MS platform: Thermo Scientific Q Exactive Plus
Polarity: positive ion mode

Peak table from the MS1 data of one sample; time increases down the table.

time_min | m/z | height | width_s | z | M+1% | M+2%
10.05 | 814.406 | 7.2e5 | 9 | 1 | 46 | -
10.05 | 544.645 | 5.6e5 | 6 | 3 | 80 | -
10.07 | 458.955 | 4.5e6 | 3 | 3 | 70 | -
10.07 | 679.416 | 2.5e6 | 3 | 2 | 67 | -
10.07 | 453.280 | 1.4e6 | 5 | 3 | 61 | -
10.07 | 670.902 | 1.1e6 | 3 | 2 | 70 | -
10.07 | 447.604 | 9.1e5 | 5 | 3 | 57 | -
10.07 | 470.228 | 7.4e5 | 4 | - | - | -
10.07 | 662.389 | 6.7e5 | 3 | 2 | 76 | -
10.07 | 441.929 | 5.9e5 | 4 | 3 | 56 | -
10.08 | 384.295 | 3.3e6 | 10 | 1 | 20 | 3
10.08 | 580.687 | 3.1e6 | 6 | 3 | 79 | -
10.08 | 575.011 | 2.8e6 | 5 | 3 | 87 | -
10.08 | 569.336 | 2.3e6 | 5 | 3 | 86 | -
10.08 | 367.269 | 2.1e6 | 11 | 1 | 17 | -
10.08 | 442.316 | 7.4e5 | 3 | - | - | -
10.08 | 870.525 | 5.5e5 | 4 | 2 | 91 | -
10.09 | 450.279 | 1.6e6 | 4 | - | - | -
10.09 | 446.023 | 1.4e6 | 4 | - | - | -
10.09 | 463.551 | 6.3e5 | 4 | - | - | -
10.09 | 392.204 | 5.9e5 | 6 | 2 | 47 | -
10.11 | 605.377 | 4.0e6 | 4 | 3 | 79 | -
10.11 | 462.798 | 3.8e6 | 4 | 2 | 43 | -
10.11 | 599.702 | 3.5e6 | 4 | 3 | 91 | -
10.11 | 463.049 | 3.3e6 | 4 | - | - | -
10.11 | 594.026 | 3.1e6 | 4 | 3 | 76 | -
10.11 | 576.346 | 2.2e6 | 6 | 3 | 81 | -
10.11 | 409.230 | 2.2e6 | 5 | 2 | 41 | -
10.11 | 450.029 | 1.8e6 | 4 | 2 | 48 | -
10.11 | 445.772 | 1.6e6 | 4 | 2 | 47 | -
10.11 | 454.536 | 1.5e6 | 3 | 1 | 40 | -
10.11 | 454.285 | 1.4e6 | 4 | 2 | 59 | -
10.11 | 664.392 | 1.4e6 | 6 | 2 | 67 | -
10.11 | 458.542 | 1.3e6 | 4 | 2 | 50 | -
10.11 | 458.793 | 1.0e6 | 4 | - | - | -
10.11 | 400.717 | 9.3e5 | 6 | 2 | 42 | -
10.11 | 448.940 | 7.9e5 | 5 | 3 | 69 | -
10.11 | 570.670 | 7.8e5 | 6 | 3 | 90 | -
10.11 | 564.995 | 7.3e5 | 5 | 3 | 95 | -
10.11 | 907.562 | 6.7e5 | 4 | 2 | 92 | -
10.11 | 559.321 | 5.6e5 | 6 | 3 | 75 | -
10.12 | 444.743 | 3.3e6 | 4 | 2 | 41 | -
10.12 | 436.230 | 1.6e6 | 5 | 2 | 45 | -
10.12 | 888.479 | 1.3e6 | 4 | 1 | 46 | 15
10.13 | 473.631 | 4.7e6 | 4 | 3 | 68 | -
10.13 | 595.362 | 2.5e6 | 5 | 3 | 81 | -
10.13 | 589.686 | 2.4e6 | 4 | 3 | 87 | -
10.13 | 701.429 | 1.7e6 | 4 | 2 | 65 | -
10.13 | 462.279 | 1.1e6 | 3 | 3 | 65 | -
10.13 | 373.274 | 6.7e5 | 4 | - | - | -
10.15 | 584.011 | 1.8e6 | 4 | 3 | 84 | -
10.15 | 467.955 | 1.5e6 | 4 | 1 | 11 | -
10.15 | 495.296 | 1.1e6 | 4 | 2 | 46 | -
10.15 | 692.916 | 9.6e5 | 4 | 2 | 61 | -
10.15 | 456.604 | 7.3e5 | 4 | 3 | 74 | -
10.15 | 520.238 | 7.1e5 | 5 | - | - | -
10.16 | 620.053 | 2.9e6 | 4 | 3 | 91 | -
10.16 | 614.377 | 2.6e6 | 4 | 3 | 93 | -
10.16 | 608.702 | 2.1e6 | 4 | 3 | 93 | -
10.16 | 461.035 | 2.0e6 | 4 | 2 | 53 | -
10.16 | 461.286 | 2.0e6 | 4 | - | - | -
10.16 | 456.778 | 2.0e6 | 3 | 2 | 45 | -
10.16 | 469.548 | 1.9e6 | 4 | 2 | 51 | -
10.16 | 465.292 | 1.8e6 | 4 | 2 | 47 | -
10.16 | 469.799 | 1.8e6 | 4 | 2 | 29 | -
10.16 | 457.029 | 1.7e6 | 3 | - | - | -
10.16 | 465.543 | 1.6e6 | 4 | 2 | 33 | -
10.16 | 474.557 | 1.3e6 | 4 | - | - | -
10.16 | 394.207 | 7.3e5 | 9 | 2 | 37 | -
10.16 | 438.233 | 6.5e5 | 7 | - | - | -
10.16 | 929.575 | 6.0e5 | 3 | 2 | 85 | -
10.16 | 858.432 | 5.9e5 | 10 | 1 | 44 | -
10.17 | 591.021 | 1.9e6 | 6 | 3 | 97 | -
10.17 | 398.275 | 7.2e5 | 12 | 1 | 21 | -
10.17 | 585.346 | 6.7e5 | 6 | 3 | 79 | -
10.17 | 579.670 | 6.2e5 | 6 | 3 | 88 | -
10.17 | 244.146 | 5.5e5 | 3 | - | - | -
10.17 | 573.996 | 5.4e5 | 6 | 3 | 74 | -
10.19 | 463.615 | 1.3e6 | 5 | 3 | 68 | -
10.19 | 686.405 | 1.1e6 | 6 | 2 | 61 | -
10.19 | 466.544 | 1.0e6 | 6 | - | - | -
10.20 | 610.037 | 2.2e6 | 4 | 3 | 87 | -
10.20 | 604.362 | 2.0e6 | 4 | 3 | 85 | -
10.20 | 598.686 | 1.6e6 | 4 | 3 | 86 | -
10.20 | 466.293 | 1.0e6 | 6 | 2 | 49 | -
10.20 | 511.283 | 9.8e5 | 3 | 1 | 30 | -
10.20 | 195.636 | 7.4e5 | 3 | - | - | -
10.20 | 453.774 | 6.2e5 | 4 | - | - | -
10.20 | 453.523 | 5.9e5 | 4 | 2 | 57 | -
10.20 | 449.266 | 5.5e5 | 3 | 2 | 68 | -
10.21 | 488.306 | 4.7e6 | 6 | 3 | 76 | -
10.21 | 466.757 | 3.6e6 | 4 | 2 | 45 | -
10.21 | 629.053 | 2.6e6 | 4 | 3 | 89 | -
10.21 | 472.042 | 2.5e6 | 4 | 2 | 44 | -
10.21 | 472.293 | 2.5e6 | 3 | - | - | -
10.21 | 431.244 | 2.4e6 | 6 | 2 | 43 | -
10.21 | 634.728 | 2.3e6 | 4 | 3 | 93 | -
10.21 | 480.806 | 2.2e6 | 4 | - | - | -
10.21 | 480.555 | 2.2e6 | 4 | 2 | 54 | -
10.21 | 467.785 | 2.1e6 | 3 | 2 | 55 | -
10.21 | 476.549 | 2.1e6 | 3 | - | - | -
10.21 | 468.036 | 2.1e6 | 4 | - | - | -
10.21 | 623.377 | 2.1e6 | 3 | 3 | 81 | -
10.21 | 476.298 | 2.0e6 | 4 | 2 | 50 | -
10.21 | 482.631 | 1.9e6 | 4 | 3 | 63 | -
10.21 | 458.243 | 1.9e6 | 4 | 2 | 51 | -
10.21 | 605.697 | 1.7e6 | 6 | 3 | 90 | -
10.21 | 485.564 | 1.6e6 | 3 | - | - | -
10.21 | 476.955 | 1.6e6 | 3 | - | - | -
10.21 | 723.442 | 1.5e6 | 3 | 2 | 63 | -
10.21 | 422.730 | 1.1e6 | 6 | 2 | 46 | -
10.21 | 471.280 | 1.0e6 | 10 | 3 | 63 | -
10.21 | 932.505 | 8.2e5 | 5 | 1 | 42 | -
10.21 | 414.217 | 5.7e5 | 6 | 2 | 54 | -
10.21 | 481.308 | 5.6e5 | 3 | - | - | -
10.23 | 305.186 | 1.1e6 | 4 | - | - | -
10.23 | 600.020 | 6.7e5 | 6 | 3 | 74 | -
10.23 | 376.233 | 5.9e5 | 4 | - | - | -
10.23 | 180.102 | 5.3e5 | 4 | - | - | -
10.24 | 594.345 | 5.4e5 | 6 | 3 | 84 | -
10.25 | 630.388 | 3.8e6 | 6 | 3 | 100 | -
10.25 | 477.551 | 1.9e6 | 5 | - | - | -
10.25 | 477.301 | 1.8e6 | 4 | 2 | 56 | -
10.25 | 624.713 | 1.6e6 | 6 | 3 | 94 | -
10.25 | 619.037 | 1.4e6 | 5 | 3 | 111 | -
10.25 | 478.290 | 1.4e6 | 6 | 3 | 74 | -
10.25 | 460.246 | 1.3e6 | 6 | - | - | -
10.25 | 613.362 | 1.2e6 | 4 | 3 | 105 | -
10.25 | 517.308 | 8.6e5 | 4 | 2 | 59 | -
10.25 | 473.295 | 8.3e5 | 3 | - | - | -
10.25 | 460.273 | 8.2e5 | 4 | 2 | 54 | -
10.25 | 469.038 | 8.1e5 | 4 | - | - | -
10.25 | 464.530 | 8.0e5 | 4 | 2 | 60 | -
10.25 | 473.043 | 7.8e5 | 5 | 2 | 58 | -
10.25 | 119.085 | 7.6e5 | 6 | - | - | -
10.25 | 464.781 | 7.1e5 | 5 | - | - | -
10.25 | 460.524 | 6.9e5 | 4 | - | - | -
10.25 | 468.787 | 6.4e5 | 5 | 2 | 59 | -
10.25 | 708.418 | 6.0e5 | 6 | 2 | 83 | -
10.27 | 655.079 | 3.3e6 | 4 | 3 | 94 | -
10.27 | 491.561 | 2.5e6 | 4 | 2 | 50 | -
10.27 | 483.048 | 2.4e6 | 4 | 2 | 50 | -
10.27 | 487.305 | 2.4e6 | 4 | 2 | 59 | -
10.27 | 478.791 | 2.3e6 | 4 | 2 | 66 | -
10.27 | 483.299 | 2.3e6 | 4 | - | - | -
10.27 | 491.812 | 2.2e6 | 4 | - | - | -
10.27 | 487.555 | 2.2e6 | 4 | 2 | 31 | -
10.27 | 479.042 | 2.0e6 | 4 | 2 | 32 | -
10.27 | 643.728 | 1.6e6 | 4 | 3 | 103 | -
10.27 | 649.404 | 1.6e6 | 4 | 3 | 97 | -
10.27 | 496.570 | 1.5e6 | 4 | - | - | -
10.27 | 638.053 | 1.5e6 | 3 | 3 | 79 | -
10.27 | 416.220 | 9.7e5 | 9 | 2 | 36 | -
10.27 | 492.314 | 5.8e5 | 4 | - | - | -
10.27 | 483.800 | 5.6e5 | 3 | - | - | -
10.28 | 502.981 | 4.6e6 | 3 | 3 | 77 | -
10.28 | 497.306 | 1.8e6 | 4 | 3 | 66 | -
10.28 | 491.631 | 1.3e6 | 4 | 3 | 74 | -
10.28 | 485.955 | 9.0e5 | 5 | 3 | 77 | -
10.28 | 745.455 | 8.2e5 | 5 | 2 | 76 | -
10.28 | 564.265 | 6.1e5 | 4 | - | - | -
10.29 | 620.372 | 1.5e6 | 7 | 3 | 89 | -
10.31 | 645.063 | 3.5e6 | 5 | 3 | 86 | -
10.31 | 488.770 | 3.2e6 | 4 | 2 | 51 | -
10.31 | 488.557 | 2.8e6 | 4 | - | - | -
10.31 | 502.568 | 2.7e6 | 4 | 2 | 51 | -
10.31 | 494.306 | 2.6e6 | 4 | - | - | -
10.31 | 494.055 | 2.4e6 | 4 | 2 | 54 | -
10.31 | 490.049 | 2.3e6 | 4 | 2 | 30 | -
10.31 | 489.798 | 2.2e6 | 4 | 2 | 51 | -
10.31 | 480.256 | 1.6e6 | 4 | 2 | 52 | -
10.31 | 488.808 | 1.5e6 | 5 | - | - | -
10.31 | 633.713 | 1.3e6 | 4 | 3 | 85 | -
10.31 | 639.388 | 1.3e6 | 6 | 3 | 110 | -
10.31 | 664.079 | 1.2e6 | 4 | 3 | 100 | -
10.31 | 484.050 | 1.2e6 | 5 | 2 | 55 | -
10.31 | 479.793 | 1.1e6 | 5 | 2 | 56 | -
10.31 | 484.301 | 1.0e6 | 4 | - | - | -
10.31 | 628.037 | 9.8e5 | 4 | 3 | 82 | -
10.31 | 475.788 | 9.5e5 | 4 | 1 | 18 | -
10.31 | 475.537 | 9.5e5 | 5 | 2 | 52 | -
10.31 | 471.531 | 8.4e5 | 4 | 1 | 20 | -
10.31 | 480.044 | 8.1e5 | 5 | - | - | -
10.31 | 494.807 | 7.1e5 | 4 | - | - | -
10.31 | 489.059 | 6.2e5 | 5 | - | - | -
10.32 | 669.754 | 2.9e6 | 4 | 3 | 94 | -
10.32 | 453.257 | 2.5e6 | 6 | 2 | 45 | -
10.32 | 502.819 | 2.5e6 | 4 | - | - | -
10.32 | 498.311 | 2.3e6 | 4 | 2 | 55 | -
10.32 | 498.562 | 2.1e6 | 4 | 2 | 33 | -
10.32 | 507.577 | 1.8e6 | 4 | - | - | -
10.32 | 492.966 | 1.8e6 | 5 | 3 | 69 | -
10.32 | 444.743 | 1.4e6 | 6 | 2 | 36 | -
10.32 | 658.403 | 1.3e6 | 4 | 3 | 99 | -
10.32 | 635.047 | 1.2e6 | 7 | 3 | 94 | -
10.32 | 652.728 | 8.7e5 | 4 | 3 | 119 | -
10.32 | 436.231 | 6.7e5 | 6 | - | - | -
10.33 | 382.280 | 1.0e6 | 10 | - | - | -
10.33 | 481.045 | 5.5e5 | 6 | - | - | -
10.35 | 517.657 | 4.4e6 | 4 | 3 | 76 | -
10.35 | 511.981 | 1.6e6 | 4 | - | - | -
10.35 | 506.306 | 1.4e6 | 3 | 3 | 69 | -
10.35 | 500.630 | 1.0e6 | 4 | 3 | 69 | -
10.35 | 539.322 | 8.8e5 | 4 | 2 | 59 | -
10.35 | 767.468 | 7.0e5 | 4 | 2 | 75 | -
10.35 | 512.650 | 6.2e5 | 3 | - | - | -
10.36 | 499.313 | 3.6e6 | 5 | 2 | 52 | -
10.36 | 499.564 | 3.2e6 | 6 | - | - | -
10.36 | 509.318 | 3.0e6 | 4 | 2 | 62 | -
10.36 | 505.061 | 3.0e6 | 4 | 2 | 60 | -
10.36 | 513.825 | 2.9e6 | 4 | - | - | -
10.36 | 513.574 | 2.9e6 | 4 | 2 | 63 | -
10.36 | 505.312 | 2.7e6 | 4 | - | - | -
10.36 | 500.804 | 2.5e6 | 4 | 2 | 64 | -
10.36 | 509.568 | 2.5e6 | 4 | - | - | -
10.36 | 501.055 | 2.4e6 | 4 | 2 | 39 | -
10.36 | 684.430 | 2.3e6 | 4 | 3 | 93 | -
10.36 | 659.739 | 2.2e6 | 6 | 3 | 107 | -
10.36 | 518.583 | 1.9e6 | 4 | - | - | -
10.36 | 482.259 | 1.6e6 | 20 | 1 | 16 | -
10.36 | 495.307 | 1.3e6 | 4 | - | - | -
10.36 | 678.754 | 1.2e6 | 3 | 3 | 74 | -
10.36 | 486.543 | 1.2e6 | 4 | 2 | 52 | -
10.36 | 438.233 | 1.2e6 | 8 | 2 | 42 | -
10.36 | 490.800 | 1.2e6 | 6 | 2 | 76 | -
10.36 | 491.050 | 1.1e6 | 4 | - | - | -
10.36 | 495.056 | 1.1e6 | 6 | 2 | 52 | -
10.36 | 486.794 | 1.1e6 | 5 | 2 | 44 | -
10.36 | 482.286 | 1.0e6 | 4 | 2 | 70 | -
10.36 | 654.063 | 1.0e6 | 6 | 3 | 97 | -
10.36 | 673.079 | 1.0e6 | 4 | 3 | 105 | -
10.36 | 648.388 | 9.3e5 | 4 | 3 | 102 | -
10.36 | 642.712 | 9.3e5 | 4 | 3 | 85 | -
10.36 | 482.537 | 8.1e5 | 4 | - | - | -
10.36 | 514.327 | 8.0e5 | 4 | - | - | -
10.36 | 667.403 | 7.3e5 | 4 | 3 | 129 | -
10.36 | 500.065 | 7.2e5 | 6 | - | - | -
10.36 | 505.814 | 7.1e5 | 4 | - | - | -
10.36 | 518.834 | 6.8e5 | 4 | - | - | -
10.36 | 510.070 | 6.2e5 | 4 | - | - | -
10.39 | 510.783 | 3.1e6 | 5 | 2 | 48 | -
10.39 | 507.641 | 1.8e6 | 6 | 3 | 71 | -
10.39 | 502.269 | 1.6e6 | 5 | 2 | 52 | -
10.39 | 649.723 | 1.2e6 | 7 | 3 | 86 | -
10.39 | 492.052 | 6.3e5 | 6 | - | - | -
10.39 | 501.966 | 5.6e5 | 4 | - | - | -
10.40 | 510.570 | 3.4e6 | 6 | - | - | -
10.40 | 674.414 | 1.6e6 | 6 | 3 | 102 | -
10.40 | 497.550 | 1.2e6 | 5 | 2 | 69 | -
10.40 | 511.072 | 8.5e5 | 5 | - | - | -
10.41 | 532.332 | 4.2e6 | 10 | 3 | 82 | -
10.41 | 516.319 | 3.5e6 | 3 | - | - | -
10.41 | 510.319 | 3.4e6 | 6 | 2 | 64 | -
10.41 | 524.832 | 2.9e6 | 3 | - | - | -
10.41 | 524.581 | 2.9e6 | 3 | 2 | 61 | -
10.41 | 516.068 | 2.9e6 | 3 | 2 | 60 | -
10.41 | 511.811 | 2.8e6 | 3 | 2 | 70 | -
10.41 | 520.575 | 2.8e6 | 3 | - | - | -
10.41 | 520.324 | 2.8e6 | 3 | 2 | 70 | -
10.41 | 512.062 | 2.7e6 | 3 | 2 | 31 | -
10.41 | 475.270 | 2.6e6 | 6 | 2 | 46 | -
10.41 | 529.589 | 2.1e6 | 3 | - | - | -
10.41 | 526.657 | 1.7e6 | 4 | 3 | 75 | -
10.41 | 520.981 | 1.5e6 | 4 | - | - | -
10.41 | 699.105 | 1.5e6 | 4 | 3 | 129 | -
10.41 | 506.063 | 1.4e6 | 6 | 2 | 56 | -
10.41 | 506.313 | 1.3e6 | 3 | - | - | -
10.41 | 497.801 | 1.3e6 | 4 | - | - | -
10.41 | 493.293 | 1.3e6 | 3 | 2 | 49 | -
10.41 | 501.806 | 1.3e6 | 5 | 2 | 54 | -
10.41 | 493.544 | 1.2e6 | 4 | 1 | 16 | -
10.41 | 502.057 | 1.2e6 | 5 | - | - | -
10.41 | 516.820 | 1.0e6 | 3 | - | - | -
10.41 | 668.739 | 7.9e5 | 5 | 3 | 80 | -
10.41 | 458.243 | 7.7e5 | 6 | - | - | -
10.41 | 521.076 | 7.5e5 | 3 | - | - | -
10.41 | 693.429 | 7.2e5 | 3 | 3 | 110 | -
10.41 | 525.333 | 7.0e5 | 3 | - | - | -
10.41 | 687.754 | 6.9e5 | 3 | 3 | 120 | -
10.41 | 302.233 | 6.9e5 | 5 | - | - | -
10.41 | 515.640 | 6.9e5 | 4 | 3 | 53 | -
10.41 | 663.063 | 6.9e5 | 4 | 3 | 96 | -
10.41 | 467.258 | 6.4e5 | 6 | - | - | -
10.41 | 608.291 | 5.7e5 | 4 | - | - | -
10.41 | 657.388 | 5.6e5 | 5 | 3 | 132 | -
10.41 | 789.481 | 5.4e5 | 4 | 2 | 68 | -
10.43 | 664.398 | 8.7e5 | 6 | 3 | 85 | -
10.43 | 561.335 | 6.9e5 | 4 | 2 | 58 | -
10.44 | 504.272 | 1.8e6 | 7 | 2 | 44 | -
10.44 | 495.759 | 5.8e5 | 6 | 2 | 44 | -
10.44 | 420.259 | 5.6e5 | 4 | - | - | -
10.45 | 521.326 | 3.4e6 | 5 | 2 | 60 | -
10.45 | 521.576 | 3.3e6 | 6 | - | - | -
10.45 | 522.817 | 2.5e6 | 4 | 2 | 60 | -
10.45 | 535.587 | 2.3e6 | 4 | 2 | 65 | -
10.45 | 531.331 | 2.1e6 | 4 | 2 | 62 | -
10.45 | 540.596 | 1.9e6 | 4 | - | - | -
10.45 | 517.069 | 1.3e6 | 6 | 2 | 50 | -
10.45 | 522.315 | 1.3e6 | 6 | 3 | 84 | -
10.45 | 689.089 | 1.3e6 | 6 | 3 | 87 | -
10.45 | 504.550 | 1.2e6 | 5 | - | - | -
10.45 | 508.807 | 1.2e6 | 5 | - | - | -
10.45 | 513.063 | 1.1e6 | 6 | - | - | -
10.45 | 504.299 | 1.1e6 | 5 | 2 | 62 | -
10.45 | 517.321 | 1.1e6 | 6 | - | - | -
10.45 | 713.780 | 1.1e6 | 4 | 3 | 111 | -
10.45 | 512.813 | 1.1e6 | 6 | 2 | 54 | -
10.45 | 522.078 | 8.3e5 | 6 | - | - | -
10.45 | 502.807 | 7.9e5 | 6 | 2 | 63 | -
10.45 | 503.058 | 7.1e5 | 6 | - | - | -
10.45 | 536.340 | 6.1e5 | 3 | - | - | -
10.45 | 532.083 | 5.8e5 | 4 | - | - | -
10.47 | 547.007 | 4.6e6 | 4 | 3 | 74 | -
10.47 | 527.325 | 2.5e6 | 5 | - | - | -
10.47 | 535.838 | 2.5e6 | 4 | - | - | -
10.47 | 531.581 | 2.4e6 | 4 | - | - | -
10.47 | 527.074 | 2.3e6 | 4 | 2 | 62 | -
10.47 | 532.795 | 2.2e6 | 5 | 2 | 60 | -
10.47 | 523.068 | 2.1e6 | 4 | 2 | 35 | -
10.47 | 541.331 | 1.7e6 | 4 | 3 | 67 | -
10.47 | 508.556 | 1.4e6 | 5 | 2 | 54 | -
10.47 | 524.282 | 1.4e6 | 5 | 2 | 46 | -
10.47 | 535.656 | 1.2e6 | 4 | 3 | 71 | -
10.47 | 529.981 | 9.5e5 | 4 | 3 | 84 | -
10.47 | 527.826 | 7.8e5 | 4 | - | - | -
10.47 | 679.073 | 5.8e5 | 6 | 3 | 97 | -
10.47 | 460.748 | 5.4e5 | 10 | 2 | 33 | -
10.49 | 515.306 | 1.2e6 | 10 | 2 | 60 | -
10.49 | 513.814 | 1.0e6 | 6 | 2 | 67 | -
10.51 | 532.583 | 4.2e6 | 5 | - | - | -
10.51 | 538.331 | 3.4e6 | 3 | - | - | -
10.51 | 546.844 | 3.0e6 | 3 | - | - | -
10.51 | 497.282 | 2.9e6 | 6 | 2 | 45 | -
10.51 | 538.081 | 2.9e6 | 3 | 2 | 55 | -
10.51 | 542.588 | 2.7e6 | 3 | - | - | -
10.51 | 546.594 | 2.7e6 | 3 | 2 | 67 | -
10.51 | 542.337 | 2.7e6 | 3 | 2 | 79 | -
10.51 | 534.075 | 2.4e6 | 3 | - | - | -
10.51 | 533.824 | 2.3e6 | 3 | 2 | 65 | -
10.51 | 532.834 | 2.2e6 | 5 | - | - | -
10.51 | 551.602 | 2.0e6 | 3 | - | - | -
10.51 | 528.076 | 1.6e6 | 5 | 2 | 67 | -
10.51 | 519.563 | 1.6e6 | 4 | 2 | 49 | -
10.51 | 524.070 | 1.6e6 | 3 | - | - | -
10.51 | 528.327 | 1.5e6 | 4 | - | - | -
10.51 | 519.814 | 1.3e6 | 4 | - | - | -
10.51 | 488.769 | 1.3e6 | 6 | 2 | 53 | -
10.51 | 523.819 | 1.3e6 | 5 | 2 | 81 | -
10.51 | 515.557 | 1.1e6 | 4 | - | - | -
10.51 | 533.084 | 1.1e6 | 5 | - | - | -
10.51 | 514.065 | 1.1e6 | 6 | - | - | -
10.51 | 703.765 | 8.2e5 | 6 | 3 | 131 | -
10.51 | 583.348 | 8.1e5 | 4 | 2 | 54 | -
10.51 | 543.089 | 7.3e5 | 4 | - | - | -
10.51 | 609.327 | 7.3e5 | 10 | 1 | 38 | -
10.51 | 728.456 | 7.2e5 | 3 | 3 | 123 | -
10.51 | 534.577 | 7.0e5 | 3 | 1 | 37 | -
10.51 | 538.833 | 6.0e5 | 4 | - | - | -
10.51 | 512.301 | 5.7e5 | 6 | 3 | 53 | -
10.52 | 526.285 | 1.6e6 | 18 | 2 | 52 | -
10.52 | 536.992 | 1.6e6 | 4 | 3 | 88 | -
10.52 | 525.641 | 5.7e5 | 4 | 3 | 51 | -
10.52 | 517.772 | 5.6e5 | 6 | - | - | -
10.53 | 561.683 | 4.1e6 | 4 | 3 | 87 | -
10.53 | 556.008 | 1.4e6 | 4 | 1 | 18 | -
10.53 | 550.331 | 1.3e6 | 3 | 3 | 68 | -
10.53 | 525.071 | 1.1e6 | 6 | - | - | -
10.53 | 544.656 | 9.8e5 | 4 | 3 | 73 | -
10.53 | 693.749 | 5.9e5 | 6 | 3 | 92 | -
10.53 | 652.317 | 5.3e5 | 4 | - | - | -
10.55 | 543.339 | 3.6e6 | 6 | 2 | 61 | -
10.55 | 543.590 | 3.5e6 | 6 | - | - | -
10.55 | 549.338 | 3.0e6 | 3 | - | - | -
10.55 | 557.851 | 2.9e6 | 3 | - | - | -
10.55 | 544.830 | 2.6e6 | 4 | 2 | 59 | -
10.55 | 545.081 | 2.6e6 | 4 | 2 | 34 | -
10.55 | 553.595 | 2.6e6 | 4 | - | - | -
10.55 | 549.087 | 2.5e6 | 4 | 2 | 74 | -
10.55 | 553.344 | 2.5e6 | 4 | 2 | 72 | -
10.55 | 557.600 | 2.4e6 | 4 | 2 | 79 | -
10.55 | 554.809 | 2.4e6 | 5 | 2 | 48 | -
10.55 | 562.609 | 1.8e6 | 3 | - | - | -
10.55 | 530.569 | 1.6e6 | 4 | 2 | 58 | -
10.55 | 535.076 | 1.5e6 | 5 | - | - | -
10.55 | 539.333 | 1.5e6 | 5 | - | - | -
10.55 | 539.082 | 1.4e6 | 6 | 2 | 59 | -
10.55 | 530.820 | 1.4e6 | 5 | 2 | 45 | -
10.55 | 546.295 | 1.3e6 | 5 | 2 | 51 | -
10.55 | 526.563 | 1.2e6 | 5 | 2 | 36 | -
10.55 | 526.312 | 1.2e6 | 5 | 2 | 64 | -
10.55 | 534.826 | 1.2e6 | 6 | 2 | 65 | -
10.55 | 544.091 | 8.9e5 | 6 | - | - | -
10.55 | 549.839 | 8.5e5 | 4 | - | - | -
10.55 | 554.096 | 8.4e5 | 5 | - | - | -
10.55 | 718.440 | 8.0e5 | 5 | 3 | 94 | -
10.55 | 558.353 | 7.8e5 | 3 | - | - | -
10.55 | 562.860 | 6.2e5 | 4 | - | - | -
10.55 | 743.131 | 5.2e5 | 5 | 3 | 135 | -
10.56 | 482.761 | 6.9e5 | 11 | - | - | -
10.56 | 257.153 | 5.8e5 | 2 | - | - | -
